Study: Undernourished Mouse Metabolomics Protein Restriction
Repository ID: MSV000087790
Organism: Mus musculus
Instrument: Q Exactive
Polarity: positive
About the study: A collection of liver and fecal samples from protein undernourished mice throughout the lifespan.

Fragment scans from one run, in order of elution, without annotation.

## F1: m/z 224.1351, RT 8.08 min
56.9441 = 197
72.9392 = 164
79.0565 = 204
91.0570 = 166
93.0726 = 668
97.9715 = 255
113.9671 = 955
121.0684 = 225
131.9783 = 175
141.9628 = 462
155.9791 = 133
159.9739 = 532
165.0595 = 384
224.1346 = 999

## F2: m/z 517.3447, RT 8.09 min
81.0486 = 57
81.0723 = 290
123.1204 = 178
360.1812 = 70
517.3445 = 999

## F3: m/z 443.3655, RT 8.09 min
55.0561 = 62
67.0563 = 65
69.0720 = 73
81.0722 = 255
95.0884 = 166
109.1043 = 103
123.1206 = 55
137.1004 = 95
149.1006 = 107
163.1166 = 65
165.0959 = 999
177.0963 = 58
205.1281 = 97
443.3648 = 123

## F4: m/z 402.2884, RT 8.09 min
67.0562 = 36
81.0723 = 49
95.0882 = 57
122.0761 = 62
123.0839 = 99
150.0721 = 208
151.0798 = 999
152.0874 = 61
175.0809 = 32
189.0969 = 53
191.1121 = 175
384.2780 = 66
402.2876 = 699

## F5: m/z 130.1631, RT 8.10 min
57.0718 = 113
70.0671 = 14
74.0258 = 25
74.0986 = 82
78.0010 = 98
84.0833 = 20
87.0066 = 413
88.1147 = 425
96.0124 = 26
113.9671 = 92
130.1629 = 999

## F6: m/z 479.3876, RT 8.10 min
55.0561 = 45
67.0564 = 98
69.0719 = 105
81.0723 = 264
95.0881 = 127
109.1044 = 136
123.1206 = 47
137.1003 = 82
149.1003 = 101
163.1167 = 74
165.0959 = 999
177.0959 = 59
205.1284 = 86
443.3650 = 234

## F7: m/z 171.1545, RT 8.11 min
55.0561 = 219
72.0465 = 999
83.0880 = 261
89.0735 = 816
100.1148 = 40
101.0226 = 36
171.1542 = 879

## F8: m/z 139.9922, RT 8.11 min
55.0309 = 171
57.9367 = 250
58.0671 = 999
69.0719 = 151
70.0672 = 227
72.0828 = 99
83.0629 = 306
116.9756 = 799
123.0951 = 85
129.9829 = 63
133.8290 = 62

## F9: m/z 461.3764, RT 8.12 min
67.0563 = 84
69.0719 = 85
81.0722 = 220
95.0883 = 148
109.1044 = 103
123.1204 = 63
137.1002 = 85
149.1006 = 124
163.1165 = 88
165.0959 = 999
177.0963 = 78
205.1283 = 98
425.3543 = 62
443.3649 = 160

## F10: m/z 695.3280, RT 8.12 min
221.0257 = 34
430.2260 = 40
431.2343 = 119
445.2511 = 154
459.2641 = 54
489.2449 = 66
503.2587 = 45
504.2637 = 92
546.5178 = 30
563.2813 = 999
695.3270 = 545

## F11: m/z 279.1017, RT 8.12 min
57.0339 = 19
67.0564 = 31
77.0751 = 21
81.0725 = 27
95.0883 = 32
124.0901 = 29
149.0278 = 362
171.0415 = 32
173.0567 = 58
191.0921 = 26
201.0522 = 343
204.0501 = 29
219.0636 = 452
279.1013 = 999

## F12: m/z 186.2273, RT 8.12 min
57.0717 = 94
59.9424 = 26
60.9400 = 25
74.0985 = 59
100.9698 = 68
115.9573 = 56
116.9551 = 49
117.9628 = 24
118.9710 = 156
119.9788 = 174
128.1461 = 23
130.1629 = 168
181.7790 = 23
186.2271 = 999

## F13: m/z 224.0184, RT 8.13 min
56.9441 = 217
72.9392 = 206
79.0565 = 248
91.0569 = 171
93.0727 = 629
97.9717 = 311
113.9671 = 999
121.0684 = 204
131.9781 = 190
141.9629 = 548
155.9792 = 136
159.9738 = 624
165.0596 = 386
200.9781 = 148

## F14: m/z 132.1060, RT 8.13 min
69.0720 = 53
86.0989 = 999
88.0068 = 318
89.0046 = 198
97.0125 = 140
98.0102 = 97
115.9675 = 68

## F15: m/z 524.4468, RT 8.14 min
69.0719 = 58
81.0723 = 161
95.0883 = 113
109.1046 = 69
123.1208 = 53
137.1001 = 58
149.1006 = 105
163.1166 = 72
165.0959 = 999
177.0964 = 68
205.1279 = 126
425.3531 = 116
443.3646 = 785
461.3750 = 77

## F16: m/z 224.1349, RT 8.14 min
56.9441 = 186
58.0671 = 147
72.9392 = 172
79.0565 = 250
91.0569 = 176
93.0727 = 749
97.9716 = 252
113.9671 = 960
121.0685 = 270
131.9781 = 191
141.9628 = 564
159.9738 = 704
165.0594 = 340
224.1345 = 999

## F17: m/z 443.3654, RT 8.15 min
67.0563 = 58
69.0718 = 65
81.0723 = 208
95.0883 = 147
109.1045 = 103
119.0891 = 46
123.1206 = 55
137.1003 = 87
149.1005 = 104
163.1165 = 71
165.0960 = 999
177.0963 = 74
205.1277 = 105
443.3636 = 148

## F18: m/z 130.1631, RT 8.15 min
57.0718 = 90
74.0259 = 30
74.0986 = 118
78.0010 = 112
84.0834 = 14
86.0088 = 22
86.0989 = 17
87.0066 = 410
88.1147 = 397
96.0121 = 26
113.9671 = 72
130.1629 = 999

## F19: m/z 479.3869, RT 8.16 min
81.0722 = 69
95.0886 = 46
109.1045 = 62
121.0683 = 37
136.0924 = 38
137.1006 = 93
164.0880 = 138
165.0959 = 999
166.0993 = 183
177.0961 = 36
205.1287 = 66
443.3623 = 110
461.3718 = 70
479.3820 = 139

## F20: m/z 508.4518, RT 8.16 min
67.0563 = 92
69.0720 = 164
81.0723 = 236
83.0881 = 76
95.0881 = 213
109.1047 = 116
151.0798 = 215
165.0959 = 627
167.0752 = 751
189.0955 = 87
203.1130 = 77
207.1071 = 103
427.3239 = 224
445.3432 = 999

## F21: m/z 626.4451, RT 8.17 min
69.0721 = 35
81.0723 = 38
95.0883 = 55
123.0843 = 55
141.0228 = 34
151.0798 = 999
165.0959 = 40
175.0810 = 125
177.0959 = 43
191.1123 = 179
205.1284 = 41
217.0921 = 62
291.0947 = 40
415.3678 = 65

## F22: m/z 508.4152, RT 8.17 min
55.0561 = 80
69.0719 = 98
81.0723 = 186
95.0885 = 233
109.1044 = 135
123.1205 = 112
137.0638 = 67
151.0797 = 187
165.0958 = 406
167.0753 = 659
189.0968 = 146
205.1280 = 62
427.3282 = 178
445.3440 = 999

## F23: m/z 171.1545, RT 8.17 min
55.0561 = 248
72.0466 = 942
83.0880 = 298
89.0736 = 932
171.1543 = 999

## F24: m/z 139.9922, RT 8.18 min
55.0310 = 159
57.9367 = 191
58.0671 = 999
69.0720 = 117
70.0672 = 173
83.0628 = 365
114.0530 = 57
116.9753 = 619

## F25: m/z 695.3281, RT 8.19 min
52.9025 = 42
75.0301 = 38
83.9343 = 41
272.0467 = 43
431.2343 = 102
445.2489 = 87
503.2564 = 50
504.2631 = 79
563.2820 = 999
605.5837 = 50
695.3290 = 347

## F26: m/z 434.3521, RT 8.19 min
67.0562 = 53
81.0723 = 100
95.0884 = 51
108.0600 = 57
109.1045 = 78
121.0683 = 66
136.0560 = 204
137.0639 = 634
138.0717 = 218
150.0720 = 115
177.0963 = 457
398.3292 = 229
416.3404 = 999
434.3508 = 159

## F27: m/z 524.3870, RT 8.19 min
60.0828 = 54
86.0990 = 306
125.0037 = 207
165.0960 = 120
184.0788 = 999
387.3005 = 95
524.3899 = 45

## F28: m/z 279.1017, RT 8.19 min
52.9169 = 18
57.0715 = 18
91.8986 = 18
106.9580 = 22
149.0277 = 351
173.0564 = 79
201.0526 = 303
219.0636 = 375
279.1014 = 999

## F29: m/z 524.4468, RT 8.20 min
60.0828 = 51
86.0990 = 325
104.1101 = 35
125.0037 = 214
165.0960 = 86
184.0789 = 999
387.3008 = 76

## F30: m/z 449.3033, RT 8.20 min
89.0413 = 41
117.0370 = 164
145.0328 = 450
149.0643 = 68
177.0600 = 999

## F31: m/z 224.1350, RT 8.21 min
56.9442 = 177
72.9392 = 135
79.0565 = 208
91.0570 = 157
93.0727 = 617
97.9715 = 230
113.9671 = 909
121.0685 = 244
131.9780 = 165
141.9629 = 406
155.9794 = 145
159.9739 = 463
165.0595 = 376
224.1347 = 999

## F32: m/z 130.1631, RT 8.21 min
57.0718 = 87
74.0258 = 23
74.0986 = 115
78.0011 = 66
84.0832 = 18
86.0091 = 13
86.0989 = 16
87.0066 = 385
88.1147 = 408
96.0121 = 38
113.9670 = 91
130.1630 = 999

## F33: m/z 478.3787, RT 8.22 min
95.0884 = 39
109.1046 = 49
121.0686 = 42
136.0923 = 65
137.1002 = 88
164.0882 = 183
165.0960 = 999
205.1286 = 67
442.3568 = 93
460.3674 = 157
478.3802 = 297

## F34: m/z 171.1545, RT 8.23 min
55.0561 = 215
72.0465 = 999
83.0879 = 304
89.0735 = 894
100.1148 = 52
171.1543 = 946

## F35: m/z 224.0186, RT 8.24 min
56.9441 = 202
58.0671 = 146
72.9394 = 160
79.0565 = 219
91.0568 = 163
93.0727 = 696
97.9716 = 207
113.9671 = 999
121.0686 = 224
131.9781 = 189
141.9630 = 587
155.9795 = 154
159.9741 = 651
165.0594 = 412

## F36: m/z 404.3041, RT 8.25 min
95.0883 = 75
105.0729 = 41
107.0526 = 53
122.0764 = 81
123.0842 = 92
150.0719 = 189
151.0799 = 999
152.0877 = 55
164.0878 = 46
173.1015 = 39
191.1124 = 178
279.2402 = 39
386.2930 = 131
404.3037 = 759

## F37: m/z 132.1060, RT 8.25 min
69.0721 = 52
86.0990 = 999
88.0068 = 264
89.0046 = 162
97.0124 = 131
98.0102 = 89
115.9675 = 42

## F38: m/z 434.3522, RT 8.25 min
69.0720 = 57
81.0723 = 108
108.0602 = 69
109.0678 = 66
109.1044 = 91
121.0684 = 88
136.0560 = 243
137.0638 = 644
138.0717 = 251
150.0718 = 79
177.0962 = 473
398.3283 = 224
416.3403 = 999
434.3508 = 115

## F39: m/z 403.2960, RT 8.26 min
55.0561 = 113
69.0721 = 82
81.0724 = 151
95.0885 = 110
105.0727 = 89
123.0839 = 77
135.0842 = 122
151.0800 = 999
171.0122 = 70
177.0963 = 571
191.1128 = 423
205.1287 = 231
270.1701 = 83
385.2838 = 152

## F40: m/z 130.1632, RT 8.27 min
57.0718 = 107
70.0673 = 14
74.0258 = 40
74.0986 = 106
78.0010 = 67
84.0832 = 16
86.0987 = 17
87.0066 = 347
88.1147 = 413
96.0122 = 16
112.9698 = 16
113.9671 = 56
130.1629 = 999

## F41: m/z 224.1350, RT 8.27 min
56.9442 = 257
58.0670 = 157
72.9393 = 207
79.0564 = 265
91.0568 = 173
93.0726 = 662
97.9716 = 260
113.9671 = 976
121.0685 = 238
131.9780 = 193
141.9628 = 470
159.9737 = 490
165.0593 = 340
224.1345 = 999

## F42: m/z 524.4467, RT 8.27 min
60.0828 = 158
69.0720 = 101
81.0722 = 70
86.0989 = 498
95.0885 = 62
104.1101 = 999
121.0683 = 73
125.0036 = 297
139.0794 = 108
165.0956 = 217
184.0788 = 962
443.3655 = 114
461.3774 = 306
506.3746 = 68

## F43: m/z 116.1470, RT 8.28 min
70.0672 = 32
72.0829 = 30
74.0986 = 532
98.0994 = 123
100.1150 = 19
116.1468 = 999

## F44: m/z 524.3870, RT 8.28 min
57.0718 = 39
60.0828 = 160
71.0750 = 57
86.0990 = 504
95.0882 = 30
98.9872 = 41
104.1101 = 971
125.0036 = 258
139.0794 = 35
165.0965 = 53
184.0789 = 999
461.3765 = 121
506.3752 = 86
524.3864 = 422

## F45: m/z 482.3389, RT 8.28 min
55.0563 = 41
57.0718 = 262
62.0620 = 331
69.0720 = 74
71.0876 = 209
81.0723 = 79
85.1037 = 77
95.0885 = 86
97.1043 = 51
98.9872 = 54
142.0308 = 40
155.0150 = 43
310.3195 = 118
341.3148 = 999

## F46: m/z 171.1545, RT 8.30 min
55.0562 = 222
72.0465 = 902
83.0880 = 253
89.0736 = 999
100.1150 = 64
162.9843 = 31
171.1544 = 829

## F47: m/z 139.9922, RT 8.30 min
55.0310 = 125
57.9368 = 206
58.0671 = 999
69.0719 = 101
70.0673 = 275
72.0829 = 59
83.0626 = 334
96.0834 = 65
101.0017 = 51
116.9754 = 551

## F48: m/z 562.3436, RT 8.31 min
86.0989 = 218
104.1101 = 999
178.8394 = 33
465.5506 = 33
503.2686 = 175
519.9526 = 34
562.3452 = 190

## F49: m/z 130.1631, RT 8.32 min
57.0718 = 90
74.0257 = 19
74.0986 = 109
78.0010 = 81
84.0835 = 15
86.0089 = 13
86.0987 = 16
87.0066 = 323
88.1147 = 418
96.0120 = 40
113.9671 = 81
130.1629 = 999

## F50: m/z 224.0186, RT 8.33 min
56.9442 = 219
72.9393 = 167
79.0566 = 189
91.0568 = 172
93.0727 = 649
97.9717 = 231
113.9671 = 999
121.0685 = 247
131.9781 = 214
141.9628 = 496
155.9795 = 154
159.9739 = 646
165.0595 = 327
200.9787 = 137

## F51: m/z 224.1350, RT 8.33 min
56.9442 = 214
72.9392 = 199
79.0566 = 255
91.0569 = 200
93.0726 = 717
97.9716 = 281
113.9670 = 900
121.0684 = 239
131.9781 = 203
141.9628 = 498
155.9794 = 225
159.9740 = 522
165.0596 = 418
224.1345 = 999

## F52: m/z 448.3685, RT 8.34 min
81.0722 = 33
95.0885 = 60
122.0764 = 60
123.0842 = 89
149.1005 = 46
150.0720 = 163
151.0798 = 999
152.0879 = 57
164.0881 = 37
189.0967 = 59
191.1123 = 166
412.3437 = 112
430.3565 = 309
448.3672 = 437

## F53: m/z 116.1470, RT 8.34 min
57.0718 = 14
70.0671 = 31
72.0829 = 29
74.0986 = 439
81.0722 = 17
98.0994 = 115
100.1150 = 15
116.1469 = 999

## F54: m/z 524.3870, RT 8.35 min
60.0828 = 149
71.0750 = 47
86.0989 = 474
104.1101 = 999
125.0036 = 249
184.0788 = 898
506.3752 = 83
524.3867 = 335

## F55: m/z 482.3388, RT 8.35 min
55.0561 = 39
57.0719 = 213
62.0621 = 283
67.0563 = 46
71.0876 = 165
81.0724 = 51
85.1040 = 92
95.0883 = 78
98.9872 = 64
109.1044 = 38
155.0153 = 49
310.3194 = 88
341.3148 = 999
421.2846 = 72

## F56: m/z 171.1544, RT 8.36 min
55.0561 = 186
72.0465 = 989
83.0879 = 315
89.0736 = 871
171.1542 = 999

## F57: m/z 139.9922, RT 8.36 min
55.0311 = 88
57.9367 = 195
58.0671 = 999
69.0721 = 130
70.0673 = 237
72.0829 = 104
83.0629 = 448
116.9754 = 579
123.0953 = 99

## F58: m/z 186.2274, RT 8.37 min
57.0718 = 110
60.9400 = 16
74.0986 = 59
85.0673 = 14
100.9699 = 30
116.9552 = 45
117.9629 = 17
117.9837 = 18
118.9711 = 74
119.9789 = 120
130.1631 = 148
133.9682 = 19
163.9694 = 19
186.2272 = 999

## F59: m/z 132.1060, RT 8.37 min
69.0719 = 62
86.0989 = 999
88.0068 = 206
89.0046 = 201
97.0124 = 119
98.0102 = 74
115.9676 = 51

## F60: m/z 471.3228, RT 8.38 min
57.0717 = 209
71.0875 = 109
79.0374 = 60
89.0624 = 212
98.9869 = 195
173.0267 = 88
177.1166 = 86
307.6691 = 69
308.7464 = 72
323.3929 = 81
399.8484 = 102
471.3165 = 999

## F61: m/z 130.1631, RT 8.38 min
57.0718 = 92
74.0258 = 23
74.0986 = 109
78.0010 = 55
84.0831 = 20
86.0990 = 22
87.0066 = 192
88.1147 = 456
96.0118 = 15
113.9671 = 38
130.1630 = 999

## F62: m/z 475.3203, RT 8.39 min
89.0412 = 50
117.0370 = 212
145.0327 = 533
149.0639 = 84
177.0599 = 999

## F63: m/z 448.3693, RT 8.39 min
89.0621 = 57
95.0881 = 59
122.0765 = 96
123.0841 = 87
133.0903 = 35
135.0845 = 43
150.0718 = 205
151.0798 = 999
152.0882 = 74
165.0960 = 59
191.1126 = 177
412.3438 = 35
430.3552 = 109
448.3669 = 572

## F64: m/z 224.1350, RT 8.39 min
56.9442 = 224
72.9393 = 198
79.0566 = 241
91.0569 = 158
93.0727 = 707
97.9716 = 293
113.9671 = 999
121.0683 = 248
131.9780 = 200
141.9628 = 578
159.9738 = 620
165.0596 = 476
200.9785 = 157
224.1346 = 968

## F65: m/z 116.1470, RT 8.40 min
70.0673 = 32
72.0829 = 25
74.0986 = 462
81.0723 = 18
98.0994 = 132
100.1150 = 20
116.1469 = 999

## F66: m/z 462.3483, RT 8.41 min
73.0491 = 93
91.0601 = 86
123.0842 = 102
150.0720 = 191
151.0800 = 999
152.0880 = 78
165.0958 = 133
177.0961 = 83
191.1122 = 218
223.0704 = 128
225.0486 = 267
299.0713 = 272
416.3415 = 156
462.3473 = 976

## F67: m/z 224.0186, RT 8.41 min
56.9442 = 245
72.9393 = 201
79.0566 = 160
91.0570 = 139
93.0727 = 575
97.9717 = 312
113.9671 = 999
121.0684 = 205
131.9783 = 230
141.9629 = 462
155.9792 = 169
159.9740 = 439
165.0596 = 298
177.9619 = 113

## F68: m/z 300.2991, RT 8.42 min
57.0717 = 120
62.0621 = 999
69.0718 = 45
71.0878 = 64
81.0723 = 54
95.0883 = 55
109.1043 = 43
163.9002 = 41
253.0300 = 48
262.1151 = 42
266.0049 = 41
282.2868 = 50
283.2716 = 87
300.2990 = 247

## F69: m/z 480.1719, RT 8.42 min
73.0489 = 248
91.0600 = 199
104.1101 = 110
151.0789 = 79
167.0608 = 154
223.0700 = 692
225.0495 = 999
227.0283 = 130
267.0066 = 96
283.0392 = 164
285.0174 = 118
297.0916 = 221
299.0705 = 737
355.0800 = 138

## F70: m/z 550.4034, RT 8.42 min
60.0827 = 119
71.0754 = 84
78.0239 = 57
81.0726 = 77
86.0991 = 503
95.1052 = 67
104.1101 = 999
125.0035 = 292
165.0953 = 107
184.0790 = 881
532.3879 = 82
550.4012 = 350

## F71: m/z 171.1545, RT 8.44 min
55.0561 = 225
60.9954 = 33
72.0466 = 999
83.0880 = 256
89.0736 = 813
100.1150 = 54
101.1174 = 31
171.1542 = 887

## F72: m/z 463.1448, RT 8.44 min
73.0490 = 289
91.0601 = 199
149.0492 = 83
167.0602 = 218
167.0750 = 80
223.0702 = 502
225.0495 = 999
227.0284 = 133
267.0079 = 128
283.0387 = 152
285.0177 = 104
297.0919 = 75
299.0703 = 762
355.0789 = 174

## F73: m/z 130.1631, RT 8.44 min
57.0719 = 101
74.0259 = 30
74.0986 = 135
78.0010 = 45
84.0833 = 12
86.0992 = 17
87.0066 = 218
88.1147 = 385
96.0121 = 16
113.9674 = 52
130.1629 = 999

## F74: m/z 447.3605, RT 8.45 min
67.0564 = 57
69.0719 = 74
81.0723 = 118
95.0884 = 117
109.1046 = 53
123.0839 = 80
135.0843 = 84
151.0799 = 999
167.0752 = 167
177.0961 = 281
191.1124 = 403
205.1287 = 171
429.3485 = 71
430.3578 = 122

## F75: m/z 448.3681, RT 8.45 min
95.0883 = 56
107.0525 = 31
122.0762 = 63
123.0841 = 72
135.0846 = 33
150.0720 = 180
151.0798 = 999
152.0878 = 67
191.1123 = 164
412.3451 = 134
430.3563 = 636
448.3676 = 104

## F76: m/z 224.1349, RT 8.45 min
56.9441 = 193
58.0671 = 176
72.9393 = 166
79.0566 = 207
91.0569 = 197
93.0726 = 718
97.9716 = 264
113.9671 = 978
121.0684 = 250
131.9783 = 221
141.9627 = 408
159.9739 = 502
165.0596 = 354
224.1346 = 999

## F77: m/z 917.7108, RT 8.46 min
101.0751 = 35
109.1209 = 39
251.2018 = 47
321.2864 = 356
470.3507 = 999
808.3696 = 54
917.7116 = 110

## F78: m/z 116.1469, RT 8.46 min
60.0463 = 16
70.0673 = 42
71.0877 = 17
72.0830 = 29
74.0986 = 456
98.0994 = 143
116.1469 = 999

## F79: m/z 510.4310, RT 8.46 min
67.0563 = 96
69.0719 = 63
81.0722 = 158
83.0879 = 100
95.0882 = 191
109.1045 = 103
123.0838 = 74
123.1201 = 64
135.0845 = 134
151.0799 = 999
177.0960 = 370
191.1125 = 508
205.1288 = 271
429.3475 = 371

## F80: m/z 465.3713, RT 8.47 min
55.0562 = 105
69.0718 = 93
81.0722 = 208
95.0883 = 158
109.1043 = 103
123.0845 = 71
135.0843 = 92
151.0798 = 999
167.0750 = 185
177.0960 = 280
191.1127 = 545
205.1283 = 200
411.3412 = 66
429.3482 = 207

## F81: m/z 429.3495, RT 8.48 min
69.0720 = 126
81.0724 = 221
95.0883 = 254
109.1044 = 154
123.0841 = 96
135.0846 = 135
137.1003 = 90
149.1008 = 113
151.0798 = 962
165.0959 = 999
177.0962 = 474
191.1125 = 552
205.1277 = 348
429.3472 = 144

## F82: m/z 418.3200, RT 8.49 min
67.0562 = 33
81.0723 = 33
109.1045 = 33
119.0892 = 35
121.0684 = 121
136.0924 = 155
137.1004 = 122
164.0881 = 313
165.0959 = 999
205.1288 = 79
372.3147 = 36
400.3065 = 113
418.3194 = 842

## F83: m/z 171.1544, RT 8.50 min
55.0561 = 202
72.0465 = 999
83.0879 = 244
89.0735 = 778
100.1147 = 47
171.1543 = 866

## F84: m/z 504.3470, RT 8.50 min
67.0563 = 129
69.0721 = 91
81.0724 = 267
93.0727 = 178
95.0884 = 262
107.0888 = 107
109.1044 = 154
119.0893 = 117
123.1204 = 159
151.0797 = 109
169.0912 = 88
197.0868 = 999
231.1082 = 96
237.1188 = 89

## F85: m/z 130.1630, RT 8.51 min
57.0718 = 110
74.0258 = 24
74.0986 = 126
78.0012 = 55
86.0091 = 13
86.0989 = 15
87.0067 = 196
88.1147 = 434
96.0121 = 19
113.9674 = 55
130.1630 = 999

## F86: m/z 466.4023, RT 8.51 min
55.0562 = 55
57.0718 = 57
67.0563 = 47
69.0720 = 65
84.0832 = 116
95.0884 = 47
98.9871 = 51
123.0842 = 48
151.0798 = 999
155.0147 = 58
191.1124 = 60
294.3241 = 460
312.3346 = 248
448.3311 = 179

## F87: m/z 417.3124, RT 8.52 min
55.0561 = 109
69.0722 = 147
81.0724 = 165
93.0726 = 98
95.0883 = 167
109.1046 = 119
149.1004 = 189
165.0961 = 999
177.0963 = 94
191.1124 = 120
203.1123 = 116
205.1285 = 120
399.3003 = 286
417.3116 = 252

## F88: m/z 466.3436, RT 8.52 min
55.0561 = 63
69.0719 = 63
83.0882 = 63
84.0833 = 215
95.0886 = 58
98.9870 = 63
123.0841 = 77
151.0799 = 999
155.0145 = 64
294.3244 = 625
312.3354 = 280
431.3644 = 68
448.3311 = 224
466.3437 = 474

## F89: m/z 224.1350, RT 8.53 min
56.9442 = 189
72.9392 = 177
79.0566 = 219
91.0570 = 160
93.0727 = 577
97.9718 = 277
113.9671 = 999
121.0686 = 182
131.9783 = 220
141.9629 = 575
155.9792 = 165
159.9739 = 703
165.0594 = 320
224.1347 = 881

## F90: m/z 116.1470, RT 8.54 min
60.0464 = 20
70.0671 = 40
72.0830 = 34
74.0986 = 452
81.0723 = 25
98.0994 = 140
100.1150 = 18
116.1469 = 999

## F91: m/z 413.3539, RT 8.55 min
55.0561 = 100
69.0719 = 284
81.0723 = 144
83.0879 = 140
95.0884 = 148
109.1045 = 104
151.0799 = 999
165.0961 = 709
177.0959 = 204
179.1119 = 194
189.0967 = 101
191.1119 = 361
205.1286 = 479
413.3532 = 724
